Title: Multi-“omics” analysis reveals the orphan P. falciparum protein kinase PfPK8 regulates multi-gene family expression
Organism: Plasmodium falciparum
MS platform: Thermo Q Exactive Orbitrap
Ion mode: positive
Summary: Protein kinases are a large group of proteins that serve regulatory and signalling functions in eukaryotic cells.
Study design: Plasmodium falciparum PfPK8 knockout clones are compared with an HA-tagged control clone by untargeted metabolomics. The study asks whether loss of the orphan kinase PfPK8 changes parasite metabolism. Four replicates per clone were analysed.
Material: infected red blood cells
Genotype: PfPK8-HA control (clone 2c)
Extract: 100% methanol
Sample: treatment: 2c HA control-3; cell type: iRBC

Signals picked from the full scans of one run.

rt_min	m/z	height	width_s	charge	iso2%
28.11	97.684	1.7e5	8	-	-
28.11	186.136	1.6e5	8	-	-
28.11	160.097	1.4e5	10	-	-
28.12	234.077	3.3e5	15	-	-
28.12	461.832	3.1e5	10	-	-
28.12	244.154	2.1e5	17	-	-
28.12	813.683	2.0e5	5	-	-
28.12	201.185	1.8e5	8	-	-
28.14	526.373	9.9e5	20	-	-
28.14	288.253	4.5e5	12	-	-
28.14	267.172	2.3e5	11	-	-
28.14	299.234	2.2e5	9	-	-
28.15	100.076	1.2e6	35	-	-
28.15	175.096	5.0e5	12	-	-
28.15	232.154	3.9e5	18	-	-
28.15	397.284	3.2e5	7	-	-
28.15	177.054	3.0e5	14	-	-
28.15	194.118	3.0e5	22	-	-
28.15	144.102	3.0e5	5	-	-
28.15	287.222	2.9e5	9	-	-
28.15	763.603	2.4e5	14	-	-
28.15	244.190	2.3e5	8	-	-
28.15	288.181	2.1e5	11	-	-
28.17	304.248	8.2e5	12	-	-
28.17	186.149	6.0e5	15	-	-
28.17	199.169	5.4e5	12	-	-
28.17	229.191	4.8e5	11	-	-
28.17	249.136	3.8e5	11	-	-
28.17	169.086	3.7e5	19	-	-
28.17	212.164	2.9e5	8	-	-
28.17	248.149	2.9e5	16	-	-
28.17	217.180	2.8e5	11	-	-
28.17	195.122	2.6e5	26	-	-
28.17	123.080	2.4e5	11	-	-
28.19	340.303	1.3e6	7	-	-
28.19	453.258	6.7e5	5	-	-
28.19	399.250	3.8e5	10	-	-
28.19	219.187	3.5e5	11	-	-
28.19	135.101	3.1e5	5	-	-
28.19	483.316	3.1e5	5	-	-
28.19	245.149	2.8e5	7	-	-
28.19	150.112	2.6e5	8	-	-
28.19	320.207	1.2e5	7	-	-
28.20	384.311	9.2e5	12	1	-
28.20	217.107	6.5e5	23	-	-
28.20	311.233	6.1e5	23	-	-
28.20	170.154	5.8e5	11	-	-
28.20	230.175	5.0e5	12	-	-
28.20	378.212	4.5e5	13	-	-
28.20	171.101	3.6e5	24	-	-
28.20	214.144	2.8e5	10	-	-
28.20	227.128	1.6e5	5	-	-
28.20	173.128	1.5e5	8	-	-
28.20	352.306	1.3e5	9	-	-
28.22	277.199	9.2e5	14	-	-
28.22	226.180	7.3e5	19	-	-
28.22	243.207	6.7e5	16	-	-
28.22	163.075	5.3e5	9	-	-
28.22	114.091	5.2e5	14	-	-
28.22	428.336	4.6e5	11	-	-
28.22	102.091	4.4e5	17	-	-
28.22	539.416	4.2e5	13	-	-
28.22	194.154	3.9e5	14	-	-
28.22	234.133	3.6e5	32	-	-
28.22	298.274	3.4e5	9	-	-
28.22	153.091	2.1e5	7	-	-
28.22	242.175	2.0e5	4	-	-
28.22	315.226	1.9e5	7	-	-
28.23	247.165	1.1e6	30	-	-
28.23	453.427	1.1e6	5	-	-
28.23	229.154	1.1e6	25	-	-
28.23	679.389	9.5e5	7	-	-
28.23	183.078	5.9e5	14	-	-
28.23	317.243	5.1e5	10	-	-
28.23	225.160	4.9e5	26	-	-
28.23	413.298	4.5e5	10	2	-
28.23	272.233	3.7e5	7	-	-
28.23	316.285	3.6e5	11	-	-
28.23	228.196	3.5e5	9	-	-
28.23	340.100	3.4e5	10	-	-
28.23	362.216	2.4e5	11	-	-
28.23	183.101	2.0e5	7	-	-
28.23	342.760	1.5e5	9	-	-
28.25	349.265	1.1e6	23	-	-
28.25	211.144	5.6e5	14	-	-
28.25	354.283	4.5e5	19	-	-
28.25	310.243	4.1e5	11	-	-
28.25	281.222	4.0e5	5	-	-
28.25	385.244	3.9e5	9	-	-
28.25	209.155	3.5e5	5	-	-
28.25	304.175	1.5e5	13	-	-
28.26	442.347	1.3e6	30	1	-
28.26	368.316	7.9e5	18	1	-
28.26	360.181	7.3e5	9	-	-
28.26	124.087	5.3e5	9	-	-
28.26	214.180	4.3e5	6	-	-
28.26	473.379	2.4e5	10	-	-
28.26	205.086	2.3e5	7	-	-
28.26	181.122	1.9e5	13	-	-
28.26	159.113	1.6e5	10	-	-
28.26	272.259	1.6e5	7	-	-
28.28	340.192	8.4e5	8	-	-
28.28	116.107	7.6e5	19	-	-
28.28	354.301	6.2e5	14	-	-
28.28	788.544	4.9e5	9	-	-
28.28	334.762	4.2e5	6	-	-
28.28	172.133	4.1e5	19	-	-
28.28	453.602	2.6e5	9	-	-
28.30	453.257	1.1e6	4	-	-
28.30	209.165	8.3e5	15	-	-
28.30	301.248	7.1e5	16	-	-
28.30	865.577	5.7e5	12	-	-
28.30	453.448	4.3e5	7	-	-
28.30	188.128	4.2e5	19	-	-
28.30	156.138	2.5e5	11	-	-
28.30	354.238	2.4e5	10	-	-
28.30	345.239	2.1e5	7	-	-
28.30	262.165	2.1e5	9	-	-
28.30	138.091	1.4e5	12	-	-
28.31	343.154	7.6e5	14	-	-
28.31	340.328	6.1e5	10	-	-
28.31	187.144	5.1e5	30	-	-
28.31	230.139	2.7e5	9	-	-
28.33	748.578	7.8e5	19	-	-
28.33	619.480	5.4e5	24	-	-
28.33	280.264	4.1e5	7	-	-
28.33	309.217	1.9e5	6	-	-
28.34	605.550	7.3e5	20	-	-
28.34	111.044	6.2e5	17	-	-
28.34	142.122	5.8e5	15	-	-
28.34	692.523	4.7e5	17	-	-
28.34	270.211	2.4e5	14	-	-
28.36	272.197	8.8e5	32	-	-
28.36	213.160	8.5e5	25	-	-
28.36	213.178	6.8e5	4	-	-
28.36	362.789	6.5e5	20	-	-
28.36	340.092	6.0e5	5	-	-
28.36	163.133	5.4e5	12	-	-
28.36	437.313	3.4e5	26	-	-
28.36	327.227	3.0e5	15	-	-
28.36	453.088	2.7e5	13	-	-
28.36	199.153	2.3e5	22	-	-
28.37	351.751	8.4e5	10	-	-
28.37	208.170	6.5e5	7	-	-
28.37	328.260	2.8e5	10	-	-
28.39	201.159	5.2e5	14	-	-
28.40	456.351	1.3e6	22	-	-
28.40	340.717	1.2e6	5	-	-
28.40	467.322	1.2e6	20	-	-
28.40	439.327	1.0e6	16	-	-
28.40	498.401	8.5e5	19	-	-
28.40	454.280	8.4e5	5	-	-
28.40	359.237	8.3e5	7	-	-
28.40	323.232	6.4e5	20	-	-
28.40	683.524	5.2e5	4	-	-
28.40	207.159	2.9e5	20	-	-
28.42	454.848	1.3e6	8	-	-
28.42	717.466	1.2e6	13	1	-
28.42	403.270	1.2e6	31	-	-
28.42	734.568	1.1e6	18	1	-
28.42	244.174	7.7e5	21	-	-
28.42	732.554	6.4e5	20	-	-
28.42	299.234	3.4e5	9	-	-
28.42	251.164	2.8e5	12	-	-
28.43	762.600	1.3e6	51	1	-
28.43	451.327	1.3e6	25	-	-
28.43	227.677	1.3e6	10	-	-
28.43	677.496	1.1e6	25	-	-
28.43	85.064	1.1e6	39	-	-
28.43	343.305	9.2e5	15	-	-
28.43	457.338	8.3e5	20	-	-
28.43	452.334	7.9e5	6	-	-
28.43	435.333	3.4e5	9	-	-
28.43	373.234	3.2e5	18	-	-
28.43	385.244	3.1e5	12	-	-
28.43	130.122	3.0e5	23	-	-
28.43	116.686	2.3e5	7	-	-
28.45	566.428	9.8e5	18	-	-
28.45	235.173	7.7e5	8	-	-
28.45	461.342	6.7e5	8	-	-
28.45	226.144	6.5e5	9	-	-
28.45	711.500	6.1e5	9	-	-
28.45	329.244	5.3e5	14	-	-
28.45	667.509	4.7e5	15	-	-
28.45	411.297	2.8e5	13	-	-
28.47	627.432	9.5e5	18	-	-
28.47	905.677	9.3e5	14	-	-
28.47	695.506	9.3e5	21	-	-
28.47	113.334	8.6e5	30	-	-
28.47	760.584	7.7e5	13	-	-
28.47	539.417	3.6e5	9	-	-
28.47	100.109	2.9e5	17	-	-
28.48	744.554	1.2e6	32	1	-
28.48	214.090	1.2e6	17	-	-
28.48	461.857	1.2e6	5	-	-
28.48	347.249	1.1e6	9	2	-
28.48	221.175	9.0e5	15	-	-
28.48	464.334	8.2e5	9	-	-
28.48	100.112	6.5e5	20	-	-
28.48	699.544	5.6e5	12	-	-
